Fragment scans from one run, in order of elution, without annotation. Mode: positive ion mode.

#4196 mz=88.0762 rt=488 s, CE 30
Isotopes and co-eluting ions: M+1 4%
[88.0763, 100]|[70.0663, 24]|[72.9989, 2]|[69.0708, 1]|[56.0503, 1]

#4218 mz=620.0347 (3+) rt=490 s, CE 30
[750.9504, 100]|[751.4573, 75]|[755.9506, 55]|[742.9529, 41]|[764.9597, 41]|[765.4576, 37]|[330.2007, 34]|[756.4442, 32]|[171.1133, 32]|[743.4485, 31]|[751.9677, 28]|[199.1090, 26]|[855.4973, 22]|[656.9078, 22]|[136.0761, 21]|[850.5117, 19]|[854.9991, 19]|[132.1019, 19]|[728.9436, 19]|[226.1186, 18]|[705.9280, 17]|[747.4508, 17]

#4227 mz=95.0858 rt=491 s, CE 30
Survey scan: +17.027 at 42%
[95.0863, 100]|[67.0553, 78]|[68.0505, 11]|[93.0700, 11]|[55.0552, 9]

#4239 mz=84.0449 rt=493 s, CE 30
[84.0455, 100]|[56.0503, 20]|[55.0553, 17]|[68.0249, 2]

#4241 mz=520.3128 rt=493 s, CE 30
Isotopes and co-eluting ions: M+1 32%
[115.0566, 100]|[159.0833, 46]|[203.1095, 17]|[114.0600, 12]|[89.0605, 8]|[158.0853, 7]|[133.0663, 7]|[72.0423, 5]

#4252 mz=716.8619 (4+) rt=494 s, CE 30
[344.1492, 100]|[457.2287, 78]|[316.1164, 69]|[227.0676, 56]|[215.1026, 47]|[260.1956, 33]|[373.2834, 30]|[387.1541, 26]|[288.1181, 24]|[245.0802, 23]|[201.0875, 21]|[890.4715, 21]|[502.3302, 20]|[458.2339, 19]|[1191.0928, 18]|[1082.5831, 17]|[793.0865, 16]|[1082.0765, 15]|[1190.6251, 14]|[229.1183, 14]|[718.4557, 13]|[317.1152, 13]

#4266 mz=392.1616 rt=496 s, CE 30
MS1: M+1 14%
[374.1535, 100]|[392.1587, 96]|[149.0232, 18]|[375.1588, 13]|[263.0444, 6]

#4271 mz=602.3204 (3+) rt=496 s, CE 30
[129.1028, 100]|[315.1680, 56]|[226.1541, 36]|[520.2440, 30]|[240.1346, 24]|[277.1166, 16]|[443.2606, 15]|[521.2470, 12]|[249.1252, 11]|[795.4433, 11]|[406.2183, 11]|[227.1573, 11]|[617.2921, 11]|[387.2048, 10]|[346.4922, 10]|[250.7442, 9]

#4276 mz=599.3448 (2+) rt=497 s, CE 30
[129.1025, 100]|[84.0813, 38]|[240.1348, 30]|[209.0923, 26]|[339.2025, 24]|[239.1490, 21]|[260.1965, 20]|[226.1185, 20]|[86.0969, 17]|[372.1863, 15]|[243.1463, 15]|[371.2263, 13]|[101.0709, 10]|[183.1498, 10]|[370.2446, 10]|[354.1786, 9]|[257.1612, 8]|[810.4402, 8]|[388.2548, 8]|[184.1080, 7]|[337.1487, 7]|[581.3542, 6]

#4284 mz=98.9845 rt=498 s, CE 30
[98.9846, 100]|[71.0500, 2]|[83.0862, 1]|[81.0708, 1]|[58.0660, 1]|[55.0552, 1]|[70.0657, 1]|[53.0395, 1]

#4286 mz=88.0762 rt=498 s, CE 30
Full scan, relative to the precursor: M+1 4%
[88.0763, 100]|[70.0663, 24]|[72.9988, 2]|[69.0709, 1]|[56.0503, 1]

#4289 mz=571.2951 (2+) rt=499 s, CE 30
[201.1225, 100]|[229.1178, 72]|[743.3657, 59]|[628.3375, 52]|[442.2798, 39]|[913.4639, 27]|[842.4302, 25]|[143.1191, 21]|[300.1528, 21]|[86.0971, 21]|[629.3352, 15]|[129.1025, 14]|[425.2500, 11]|[230.1216, 11]|[108.5320, 9]|[143.2459, 9]|[202.1274, 9]|[321.7612, 9]|[503.9682, 9]|[299.6750, 9]|[181.7008, 9]|[544.7568, 8]

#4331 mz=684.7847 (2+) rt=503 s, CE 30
[159.0925, 100]|[133.0620, 93]|[136.0754, 74]|[247.1048, 73]|[244.1079, 71]|[230.0781, 61]|[279.0997, 50]|[130.0665, 35]|[186.0879, 28]|[213.0498, 28]|[214.1186, 26]|[104.0535, 24]|[187.0863, 23]|[284.1021, 22]|[399.1297, 19]|[416.1580, 19]|[132.0818, 18]|[188.0682, 17]|[212.0681, 16]|[246.0914, 16]|[524.1827, 15]|[257.1260, 15]

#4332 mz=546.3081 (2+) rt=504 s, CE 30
[86.0971, 100]|[157.1339, 58]|[185.1285, 32]|[129.1025, 25]|[794.4092, 20]|[315.1324, 19]|[136.0760, 14]|[204.1346, 14]|[478.1961, 11]|[244.0935, 11]|[631.3315, 9]|[278.1125, 8]|[461.1693, 7]|[407.1518, 7]|[317.2171, 6]|[428.2182, 6]|[907.4710, 5]|[388.2548, 5]|[795.4008, 5]|[84.0813, 5]|[298.2141, 5]|[591.2776, 5]

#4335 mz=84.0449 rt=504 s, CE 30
[84.0448, 100]|[56.0503, 24]|[55.0553, 19]|[56.9656, 2]|[51.9242, 1]

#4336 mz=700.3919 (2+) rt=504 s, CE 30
[794.4797, 100]|[695.4093, 76]|[191.1035, 72]|[101.0719, 58]|[143.1175, 57]|[230.1149, 49]|[171.1134, 48]|[159.0911, 45]|[212.1033, 44]|[893.5544, 43]|[213.0882, 34]|[1187.5919, 33]|[284.1248, 32]|[723.4313, 30]|[795.4859, 29]|[327.7726, 28]|[1272.6846, 27]|[119.0817, 27]|[142.9926, 27]|[189.0875, 26]|[1143.1903, 26]|[101.6964, 26]

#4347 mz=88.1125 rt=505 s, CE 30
[70.0663, 100]|[72.9989, 10]|[56.0502, 5]

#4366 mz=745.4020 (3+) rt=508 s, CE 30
[200.1041, 100]|[201.0877, 79]|[778.3781, 63]|[803.4449, 53]|[183.1502, 46]|[211.1426, 44]|[865.4077, 43]|[416.2142, 43]|[218.1140, 42]|[794.4441, 34]|[1075.5569, 33]|[794.9328, 32]|[597.8222, 32]|[847.4147, 31]|[524.2851, 31]|[804.4557, 30]|[910.5120, 29]|[661.3535, 28]|[481.7364, 27]|[667.3135, 27]|[1321.6818, 25]|[803.9366, 25]

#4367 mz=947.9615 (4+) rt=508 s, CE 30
[316.1158, 100]|[387.1541, 57]|[288.1190, 23]|[1272.5548, 14]|[317.1152, 13]|[1014.4570, 12]|[1102.5509, 11]|[301.1515, 11]|[1372.5989, 10]|[1096.5339, 9]|[1096.8784, 8]|[1102.2037, 8]|[815.3859, 8]|[1371.6348, 8]|[700.3399, 7]|[388.1530, 7]|[1255.5481, 7]|[1016.5441, 7]|[1502.7169, 7]|[1101.8915, 7]|[1066.5803, 7]|[1274.5377, 7]

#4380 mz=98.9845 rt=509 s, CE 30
[98.9846, 100]|[71.0500, 1]|[81.0708, 1]|[70.0663, 1]|[55.0552, 1]|[58.0660, 1]

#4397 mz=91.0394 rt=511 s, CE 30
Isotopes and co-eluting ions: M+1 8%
[72.0818, 100]|[59.0310, 53]|[77.0410, 32]|[73.0468, 29]|[65.0395, 19]|[58.0345, 14]

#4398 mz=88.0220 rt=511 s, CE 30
[70.0663, 100]|[69.0708, 8]|[72.9988, 8]|[56.0503, 5]

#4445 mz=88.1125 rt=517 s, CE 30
[70.0663, 100]|[72.9989, 10]|[72.0453, 5]

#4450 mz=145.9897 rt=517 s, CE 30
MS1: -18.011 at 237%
[102.0817, 100]|[70.8420, 91]|[105.3542, 34]|[113.9630, 32]|[60.7629, 28]|[56.5757, 27]|[89.8348, 27]|[63.4734, 26]

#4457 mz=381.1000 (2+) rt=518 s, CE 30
[160.0430, 100]|[298.0528, 26]|[231.0444, 19]|[114.0380, 17]|[177.0327, 15]|[217.0637, 14]|[130.0510, 10]|[176.0716, 10]|[235.0220, 8]|[220.0420, 7]|[161.0472, 7]|[71.0864, 5]|[122.0280, 5]|[145.0612, 5]|[117.0736, 5]

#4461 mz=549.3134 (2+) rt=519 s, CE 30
[86.0969, 100]|[205.0812, 70]|[89.0605, 34]|[458.2247, 32]|[87.0451, 29]|[527.3270, 24]|[881.1700, 24]|[219.1135, 23]|[215.1386, 23]|[129.1025, 22]|[213.1620, 22]|[97.7365, 20]|[121.1922, 20]|[223.2597, 20]|[94.8590, 18]

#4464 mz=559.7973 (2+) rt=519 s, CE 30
[189.1048, 100]|[86.0971, 87]|[132.1019, 73]|[172.0791, 30]|[129.1025, 28]|[962.7120, 28]|[789.3506, 25]|[217.1003, 25]|[84.0813, 22]|[496.4561, 22]|[900.5621, 21]|[772.3408, 20]|[634.1847, 19]|[94.6936, 18]|[114.7156, 17]|[143.8331, 16]|[96.8979, 16]

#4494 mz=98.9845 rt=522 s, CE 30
[98.9846, 100]|[71.0500, 2]|[83.0862, 1]|[70.0663, 1]|[55.0552, 1]|[81.0708, 1]|[79.0550, 1]|[56.9428, 1]|[56.0507, 1]

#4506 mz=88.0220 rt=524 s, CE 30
[70.0663, 100]|[72.9988, 10]|[69.0707, 6]|[56.0504, 5]

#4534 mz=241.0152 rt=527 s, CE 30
[105.0338, 100]|[227.0007, 15]|[212.9847, 13]|[208.9878, 8]

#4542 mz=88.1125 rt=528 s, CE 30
[70.0663, 100]|[72.9988, 11]

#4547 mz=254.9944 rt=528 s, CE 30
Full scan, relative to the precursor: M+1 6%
[105.0338, 100]|[161.0965, 26]|[57.0709, 6]|[106.0375, 6]|[83.0863, 6]|[81.0708, 5]|[69.0707, 5]|[227.0016, 4]|[121.1012, 4]

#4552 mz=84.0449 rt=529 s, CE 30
[84.0448, 100]|[55.0553, 27]|[56.0503, 20]|[71.8825, 2]

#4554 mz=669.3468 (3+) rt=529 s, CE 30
[226.1194, 100]|[886.3786, 89]|[244.1296, 75]|[530.1984, 61]|[1007.5972, 46]|[213.0852, 39]|[1008.5989, 39]|[549.2706, 39]|[887.3798, 36]|[936.5691, 35]|[757.3157, 35]|[147.1128, 35]|[459.3337, 34]|[587.4237, 32]|[937.5485, 30]|[773.3187, 29]|[849.5245, 26]|[620.3141, 26]|[702.4543, 25]|[260.1956, 25]|[569.2620, 24]|[1752.7399, 20]

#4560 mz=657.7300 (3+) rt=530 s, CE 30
[807.4901, 100]|[807.9913, 88]|[812.9957, 51]|[812.4958, 45]|[799.4985, 41]|[799.9949, 39]|[199.1064, 34]|[821.4930, 32]|[171.1133, 32]|[330.2061, 31]|[283.1461, 27]|[808.4961, 27]|[713.9656, 25]|[233.1508, 25]|[822.0070, 22]|[771.9744, 22]|[898.5405, 21]|[762.4612, 20]|[713.4592, 20]|[912.0514, 19]|[311.1381, 19]|[790.9937, 19]

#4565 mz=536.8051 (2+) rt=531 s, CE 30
[634.3539, 100]|[183.1494, 84]|[86.0969, 70]|[749.3818, 50]|[326.1748, 41]|[211.1448, 38]|[862.4704, 36]|[438.2321, 32]|[635.3526, 26]|[750.3862, 21]|[480.2657, 21]|[863.4554, 20]|[367.1960, 17]|[959.5186, 15]|[97.7273, 15]|[147.1128, 14]|[136.0761, 14]|[480.7653, 14]|[268.1686, 12]|[299.0658, 12]|[129.1025, 11]|[169.1351, 10]

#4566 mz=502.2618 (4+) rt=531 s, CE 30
[569.2620, 100]|[504.3009, 39]|[1742.0020, 35]|[468.7863, 35]|[1901.4727, 34]|[1246.0664, 29]|[226.1186, 29]|[213.0882, 29]|[147.1128, 29]|[1386.4491, 28]|[187.0693, 28]|[1139.9344, 26]|[425.8744, 25]|[525.7570, 24]|[139.3279, 23]|[148.4315, 22]|[388.2910, 22]

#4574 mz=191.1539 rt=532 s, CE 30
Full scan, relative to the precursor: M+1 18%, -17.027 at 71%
[191.1537, 100]|[148.1129, 21]|[145.9670, 15]|[172.1154, 10]|[128.9510, 10]|[59.0503, 9]|[163.9776, 6]|[127.9565, 6]|[113.9641, 6]|[100.1133, 5]|[177.9563, 5]|[57.0711, 5]|[131.9740, 4]|[159.9699, 3]|[173.1180, 3]|[135.0834, 3]|[93.0368, 3]|[141.9586, 2]|[146.9623, 2]|[130.9645, 2]|[115.9798, 2]|[145.1012, 2]

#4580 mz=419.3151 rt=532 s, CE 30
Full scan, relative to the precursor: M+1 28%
[71.0864, 100]|[149.0233, 75]|[85.1019, 52]|[57.0710, 42]|[167.0353, 5]

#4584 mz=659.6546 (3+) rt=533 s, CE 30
[1114.5582, 100]|[1115.5824, 62]|[956.5093, 52]|[814.4154, 51]|[226.1186, 48]|[1027.5457, 39]|[136.0746, 39]|[814.9006, 35]|[885.4775, 34]|[750.3081, 34]|[805.8860, 34]|[462.1665, 32]|[815.3862, 28]|[745.8641, 27]|[1028.5773, 27]|[800.4243, 24]|[1343.3643, 24]|[715.2701, 23]|[297.2299, 21]|[222.3607, 20]|[165.6273, 19]

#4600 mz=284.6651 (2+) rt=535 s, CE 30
[120.0812, 100]|[287.1511, 28]|[72.0817, 26]|[421.2519, 24]|[304.1781, 23]|[166.0867, 13]|[422.2551, 6]|[70.2117, 6]|[288.1553, 5]|[58.0660, 5]|[375.2475, 4]

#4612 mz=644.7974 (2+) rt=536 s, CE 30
[148.0599, 100]|[244.0933, 85]|[357.1435, 70]|[219.0968, 55]|[229.0817, 54]|[246.1097, 34]|[470.2240, 32]|[101.0719, 31]|[114.0554, 28]|[553.2603, 27]|[571.2640, 23]|[258.1105, 23]|[133.0604, 22]|[130.0496, 21]|[102.0553, 19]|[326.1688, 13]|[270.8585, 13]|[488.1989, 12]|[201.0876, 12]|[705.5547, 12]|[119.1988, 12]|[259.8616, 11]

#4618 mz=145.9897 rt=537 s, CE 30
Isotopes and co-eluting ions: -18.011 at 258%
[102.0817, 100]|[118.9684, 44]|[138.1577, 41]|[76.0294, 41]|[85.9896, 38]|[141.8560, 38]

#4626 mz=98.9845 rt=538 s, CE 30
[98.9846, 100]|[71.0500, 1]|[70.0663, 1]|[83.0862, 1]|[81.0708, 1]|[58.0660, 1]

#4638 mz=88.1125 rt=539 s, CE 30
[70.0663, 100]|[72.9988, 8]|[56.0503, 4]

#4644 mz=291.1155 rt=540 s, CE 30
[159.0911, 100]|[291.1143, 7]|[253.8799, 7]|[160.0956, 5]|[87.0266, 5]

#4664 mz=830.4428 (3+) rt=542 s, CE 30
[359.1528, 100]|[358.1748, 60]|[230.1149, 51]|[1104.6405, 42]|[262.1057, 31]|[1005.5676, 28]|[213.0852, 26]|[1105.6130, 24]|[1462.7579, 23]|[360.1578, 19]|[341.1472, 19]|[186.1240, 18]|[336.2053, 18]|[195.0757, 18]|[906.4863, 17]|[769.4174, 17]|[313.1886, 17]|[1464.7764, 16]|[458.2246, 16]|[503.2820, 15]|[1006.5664, 14]|[670.3650, 14]

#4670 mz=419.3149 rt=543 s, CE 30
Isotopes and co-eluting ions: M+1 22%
[71.0864, 100]|[149.0233, 86]|[85.1019, 55]|[57.0710, 38]

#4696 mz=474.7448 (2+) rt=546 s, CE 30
[170.0610, 100]|[159.0912, 81]|[487.2392, 47]|[86.0971, 45]|[227.1023, 34]|[132.0803, 33]|[356.1468, 31]|[70.0657, 30]|[129.1025, 24]|[243.1337, 20]|[102.0553, 20]|[289.1321, 17]|[130.0652, 12]|[445.2232, 11]|[87.0444, 11]|[488.2398, 11]|[615.3331, 10]|[84.0813, 10]|[469.2295, 10]|[171.0645, 10]|[69.7630, 10]|[160.0950, 9]

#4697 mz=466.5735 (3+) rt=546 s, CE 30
[591.2527, 100]|[592.2647, 29]|[129.1024, 25]|[704.3343, 23]|[186.1241, 17]|[581.2878, 14]|[134.0456, 13]|[331.1758, 12]|[448.2591, 12]|[235.1456, 12]|[338.6747, 11]|[462.2703, 10]|[263.1383, 9]|[519.2662, 9]|[160.0604, 9]|[136.0761, 9]|[97.7273, 8]|[349.1871, 8]|[705.3415, 7]|[120.0813, 7]|[339.1718, 6]|[1118.9119, 5]

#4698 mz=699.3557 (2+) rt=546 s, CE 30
[129.1024, 100]|[186.1239, 70]|[591.2530, 64]|[817.4271, 62]|[874.4481, 56]|[136.0761, 55]|[583.3018, 53]|[1002.5303, 50]|[574.2956, 42]|[891.4628, 40]|[235.1452, 36]|[574.8057, 30]|[704.3350, 26]|[789.4149, 25]|[818.4321, 23]|[583.8095, 22]|[875.4518, 22]|[263.1391, 20]|[1003.5477, 19]|[569.3007, 18]|[892.4661, 17]|[592.2606, 16]

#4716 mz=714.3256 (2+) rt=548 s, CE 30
[120.0812, 100]|[1050.4916, 66]|[217.1335, 60]|[350.1730, 43]|[245.1278, 43]|[1078.4865, 41]|[1007.4568, 38]|[1094.5227, 31]|[1051.4884, 31]|[1079.4821, 19]|[1095.5018, 19]|[253.1183, 18]|[177.1022, 17]|[306.1447, 17]|[936.4061, 14]|[1008.4471, 14]|[777.3937, 13]|[332.1611, 13]|[979.4437, 12]|[334.1393, 11]|[907.4191, 9]|[169.0600, 9]

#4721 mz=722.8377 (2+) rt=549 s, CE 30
[120.0814, 100]|[1050.4967, 82]|[217.1341, 59]|[1078.4915, 58]|[245.1277, 45]|[350.1742, 44]|[1094.5227, 40]|[1079.4977, 35]|[1051.4797, 29]|[1007.4456, 29]|[177.1022, 27]|[1008.4471, 25]|[1095.5018, 21]|[777.3732, 19]|[334.1393, 13]|[253.1183, 13]|[306.1447, 11]|[316.1321, 11]|[937.3853, 10]|[288.1321, 10]|[1052.4830, 10]|[332.1611, 10]

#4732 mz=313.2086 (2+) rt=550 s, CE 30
[89.0605, 100]|[133.0866, 65]|[102.0679, 20]|[80.0551, 18]|[266.8728, 17]|[177.1129, 16]|[91.0551, 15]|[284.8864, 11]|[124.0810, 10]|[226.8784, 9]|[155.0988, 8]|[146.0943, 7]|[70.9943, 6]|[244.8912, 6]|[149.0233, 6]|[58.0660, 5]|[248.8607, 5]|[169.0872, 5]|[87.0451, 4]|[134.0898, 4]

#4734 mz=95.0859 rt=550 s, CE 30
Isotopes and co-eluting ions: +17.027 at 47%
[95.0864, 100]|[67.0553, 87]|[93.0700, 13]

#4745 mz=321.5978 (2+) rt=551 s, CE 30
[160.0430, 100]|[218.0590, 24]|[114.0380, 21]|[179.0495, 17]|[233.0593, 17]|[217.0642, 15]|[91.0553, 15]|[266.8737, 12]|[336.1010, 12]|[162.0219, 9]|[76.0225, 9]|[265.8760, 9]|[284.8849, 7]|[161.0464, 6]|[290.0950, 6]|[220.0424, 6]|[264.8715, 5]|[176.0717, 5]|[70.0657, 4]

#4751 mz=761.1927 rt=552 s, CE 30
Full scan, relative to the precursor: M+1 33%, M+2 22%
[298.0526, 100]|[231.0445, 48]|[177.0325, 30]|[235.0222, 24]|[130.0494, 24]|[176.0716, 17]|[217.0639, 15]|[295.0736, 15]|[297.0894, 14]|[527.1213, 12]|[473.1206, 10]|[160.0432, 9]|[145.0611, 9]|[299.0544, 9]|[265.0302, 8]|[195.0263, 8]|[211.0205, 7]|[220.0424, 6]|[122.0279, 6]|[352.0640, 6]|[153.9999, 4]|[288.0672, 4]

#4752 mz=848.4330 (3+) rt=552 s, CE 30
[185.1291, 100]|[216.1356, 52]|[284.1974, 42]|[276.1347, 39]|[203.1039, 26]|[1549.4723, 23]|[585.4840, 22]|[584.0891, 21]|[519.6030, 21]|[940.4686, 21]|[611.2993, 19]|[259.7424, 17]|[1071.6200, 17]|[289.8046, 17]|[213.6883, 17]|[439.7674, 15]

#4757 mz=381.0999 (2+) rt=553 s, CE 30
[160.0431, 100]|[245.0584, 41]|[217.0639, 19]|[174.0594, 17]|[298.0532, 15]|[114.0381, 11]|[309.1282, 11]|[231.0445, 10]|[307.1120, 8]|[177.0332, 8]|[220.0422, 7]|[176.0717, 7]|[189.0701, 7]|[91.0549, 6]|[263.0695, 6]|[130.0496, 6]|[172.0426, 5]|[235.0222, 5]|[128.0530, 4]

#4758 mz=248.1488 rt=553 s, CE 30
[185.1167, 100]|[161.0968, 97]|[58.0664, 75]|[204.1402, 69]|[213.1118, 40]|[69.0707, 36]|[164.1953, 31]|[65.0525, 28]|[101.0604, 26]|[161.9633, 26]|[61.0777, 25]|[226.1573, 24]|[155.1519, 23]

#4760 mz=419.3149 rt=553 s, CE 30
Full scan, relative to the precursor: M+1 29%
[71.0864, 100]|[149.0233, 73]|[85.1019, 51]|[57.0710, 41]

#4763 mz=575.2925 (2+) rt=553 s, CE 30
[207.1127, 100]|[235.1074, 29]|[342.1295, 13]|[129.1025, 13]|[828.4374, 11]|[429.1610, 11]|[120.0813, 10]|[226.1186, 10]|[86.0971, 9]|[243.1450, 8]|[213.0882, 6]|[414.7284, 6]|[542.2452, 6]|[300.1183, 5]|[863.6720, 5]|[519.4009, 5]|[322.1392, 5]|[157.0984, 5]|[188.1955, 5]|[374.2430, 5]|[427.2198, 5]|[202.4358, 5]

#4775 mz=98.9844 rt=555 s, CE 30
[98.9846, 100]|[71.0500, 1]|[55.0552, 1]|[81.0708, 1]|[70.0657, 1]|[56.9432, 1]

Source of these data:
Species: Homo sapiens
Instrument: Agilent 6545 QTOF
Material: breast cancer cells
Genotype: control (empty vector)
Strain: MDA-MB-231
Extract: 80% methanol
Sample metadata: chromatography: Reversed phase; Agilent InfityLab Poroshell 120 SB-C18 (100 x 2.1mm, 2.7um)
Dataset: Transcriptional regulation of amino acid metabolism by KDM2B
